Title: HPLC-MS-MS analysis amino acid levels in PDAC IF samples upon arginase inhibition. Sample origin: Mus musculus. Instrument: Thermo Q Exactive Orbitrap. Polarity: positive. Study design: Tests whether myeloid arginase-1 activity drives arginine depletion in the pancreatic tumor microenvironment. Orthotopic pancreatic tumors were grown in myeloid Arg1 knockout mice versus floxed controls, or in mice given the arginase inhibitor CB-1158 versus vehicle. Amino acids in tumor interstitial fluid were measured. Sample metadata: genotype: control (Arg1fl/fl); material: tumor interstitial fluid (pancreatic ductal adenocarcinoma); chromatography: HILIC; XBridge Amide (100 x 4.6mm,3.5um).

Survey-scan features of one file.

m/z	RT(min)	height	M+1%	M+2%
383.3296	3.55	5.7e4	-	-
400.3046	3.55	5.2e4	-	-
386.1505	3.55	5.1e4	-	-
440.4085	3.55	5.1e4	-	-
374.3625	3.55	5.0e4	-	-
297.0820	3.55	4.9e4	-	-
373.1200	3.55	4.8e4	-	-
272.2217	3.55	4.8e4	-	-
223.0634	3.55	4.7e4	-	-
319.2836	3.55	4.7e4	-	-
479.2788	3.55	3.6e4	-	-
456.4041	3.55	3.6e4	-	-
381.3148	3.55	3.4e4	-	-
292.2845	3.55	2.7e4	-	-
457.3029	3.57	6.6e5	23	-
323.1750	3.57	4.3e5	24	-
460.2930	3.57	3.4e5	21	-
444.3789	3.57	2.0e5	28	-
351.2060	3.57	1.9e5	26	-
360.1804	3.57	1.9e5	22	-
413.2296	3.57	1.5e5	-	-
369.3512	3.57	1.2e5	-	-
413.1951	3.57	1.2e5	-	-
163.0751	3.57	1.2e5	-	-
455.2529	3.57	1.1e5	-	-
386.3259	3.57	1.1e5	-	-
451.3384	3.57	9.3e4	-	-
369.1245	3.57	8.1e4	-	-
485.2882	3.57	7.4e4	-	-
163.1479	3.57	7.4e4	-	-
435.1563	3.57	7.0e4	-	-
381.1099	3.57	6.4e4	-	-
227.1638	3.57	6.0e4	-	-
115.0752	3.57	5.8e4	-	-
492.3886	3.57	5.1e4	-	-
193.1586	3.57	4.9e4	-	-
334.3101	3.57	4.3e4	-	-
389.1107	3.57	4.2e4	-	-
458.2166	3.57	2.9e4	-	-
376.3415	3.60	5.9e5	22	-
